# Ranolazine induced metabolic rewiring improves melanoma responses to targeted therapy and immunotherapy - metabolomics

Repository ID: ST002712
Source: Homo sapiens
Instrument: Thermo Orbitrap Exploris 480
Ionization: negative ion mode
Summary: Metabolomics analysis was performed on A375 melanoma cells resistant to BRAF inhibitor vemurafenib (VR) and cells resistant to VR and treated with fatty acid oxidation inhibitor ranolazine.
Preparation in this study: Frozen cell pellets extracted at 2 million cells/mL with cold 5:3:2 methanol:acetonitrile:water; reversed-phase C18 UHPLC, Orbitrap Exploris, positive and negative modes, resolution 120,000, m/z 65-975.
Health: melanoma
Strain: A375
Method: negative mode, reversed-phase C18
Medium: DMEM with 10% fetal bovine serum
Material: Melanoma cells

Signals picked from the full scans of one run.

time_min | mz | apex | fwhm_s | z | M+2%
4.42 | 101.024 | 3.3e5 | 5 | - | -
4.42 | 97.041 | 2.1e5 | 7 | 1 | -
4.42 | 113.024 | 9.4e4 | 8 | - | -
4.43 | 156.895 | 2.1e5 | 2 | - | -
4.43 | 115.051 | 2.8e5 | 11 | - | -
4.44 | 127.040 | 7.1e4 | 2 | - | -
4.46 | 96.970 | 3.1e5 | 2 | - | -
4.46 | 75.009 | 2.8e5 | 13 | - | -
4.47 | 162.893 | 3.6e5 | 2 | - | -
4.47 | 115.051 | 2.7e5 | 2 | - | -
4.47 | 121.030 | 2.4e5 | 4 | - | -
4.50 | 96.970 | 3.0e5 | 2 | - | -
4.51 | 127.040 | 7.5e4 | 3 | - | -
4.51 | 68.014 | 3.3e5 | 9 | 1 | -
4.53 | 94.981 | 3.5e5 | 11 | - | -
4.53 | 129.056 | 2.1e5 | 2 | - | -
4.53 | 127.040 | 8.1e4 | 5 | - | -
4.54 | 157.123 | 6.9e5 | 7 | - | -
4.54 | 173.046 | 1.4e5 | 5 | - | -
4.57 | 85.004 | 1.0e5 | 14 | - | -
4.58 | 96.970 | 3.0e5 | 4 | - | -
4.58 | 129.056 | 2.0e5 | 5 | - | -
4.58 | 117.929 | 1.7e5 | 1 | - | -
4.60 | 74.025 | 3.4e5 | 44 | - | -
4.60 | 101.061 | 1.2e5 | 43 | - | -
4.60 | 68.014 | 3.2e5 | 10 | - | -
4.60 | 117.929 | 1.7e5 | 2 | - | -
4.60 | 101.024 | 3.1e5 | 4 | - | -
4.61 | 113.024 | 9.3e4 | 10 | - | -
4.61 | 117.929 | 1.7e5 | 2 | - | -
4.63 | 96.970 | 2.9e5 | 4 | - | -
4.63 | 98.025 | 2.7e5 | 30 | - | -
4.64 | 143.108 | 2.0e5 | 8 | - | -
4.64 | 127.040 | 8.4e4 | 5 | - | -
4.64 | 97.041 | 2.0e5 | 12 | - | -
4.65 | 171.139 | 1.3e5 | 2 | - | -
4.67 | 96.970 | 2.7e5 | 2 | - | -
4.68 | 95.025 | 1.2e5 | 15 | - | -
4.69 | 121.030 | 2.4e5 | 12 | - | -
4.69 | 117.929 | 1.7e5 | 4 | - | -
4.69 | 96.970 | 2.9e5 | 4 | - | -
4.69 | 115.040 | 2.4e5 | 22 | - | -
4.69 | 85.030 | 8.9e4 | 30 | - | -
4.69 | 86.025 | 2.2e5 | 12 | - | -
4.70 | 98.025 | 2.7e5 | 3 | - | -
4.70 | 143.108 | 2.0e5 | 9 | - | -
4.71 | 75.009 | 4.0e5 | 17 | - | -
4.73 | 86.025 | 2.1e5 | 4 | - | -
4.74 | 129.056 | 2.0e5 | 1 | - | -
4.74 | 129.019 | 6.9e4 | 14 | - | -
4.75 | 68.014 | 3.3e5 | 7 | - | -
4.75 | 98.025 | 2.8e5 | 4 | - | -
4.76 | 74.025 | 3.4e5 | 5 | - | -
4.76 | 121.030 | 2.4e5 | 6 | - | -
4.77 | 94.981 | 3.5e5 | 4 | - | -
4.77 | 113.024 | 9.0e4 | 7 | - | -
4.78 | 157.087 | 1.7e5 | 5 | - | -
4.79 | 87.009 | 2.2e5 | 7 | - | -
4.80 | 134.895 | 1.4e5 | 2 | - | -
4.82 | 141.017 | 5.4e5 | 1 | - | -
4.82 | 127.040 | 8.0e4 | 4 | - | -
4.82 | 134.895 | 1.9e5 | 2 | - | -
4.82 | 74.025 | 3.4e5 | 3 | - | -
4.82 | 94.981 | 3.0e5 | 11 | - | -
4.82 | 97.041 | 1.9e5 | 17 | - | -
4.82 | 157.087 | 1.6e5 | 5 | - | -
4.83 | 115.040 | 2.4e5 | 9 | - | -
4.83 | 113.024 | 8.5e4 | 3 | - | -
4.83 | 121.030 | 2.4e5 | 2 | - | -
4.86 | 74.025 | 3.6e5 | 1 | - | -
4.86 | 98.025 | 3.0e5 | 5 | - | -
4.86 | 121.030 | 2.3e5 | 1 | - | -
4.87 | 87.009 | 2.2e5 | 8 | - | -
4.88 | 115.040 | 2.1e5 | 1 | - | -
4.89 | 134.895 | 1.9e5 | 5 | - | -
4.90 | 91.030 | 6.2e4 | 7 | - | -
4.90 | 74.025 | 3.7e5 | 4 | - | -
4.90 | 121.030 | 2.4e5 | 6 | - | -
4.90 | 115.040 | 2.3e5 | 5 | - | -
4.90 | 143.108 | 2.0e5 | 7 | - | -
4.90 | 161.046 | 1.5e5 | 11 | - | -
4.93 | 127.040 | 8.2e4 | 4 | - | -
4.94 | 134.895 | 2.2e5 | 2 | - | -
4.96 | 157.087 | 1.6e5 | 5 | - | -
4.96 | 74.025 | 3.4e5 | 2 | - | -
4.97 | 115.040 | 2.5e5 | 4 | - | -
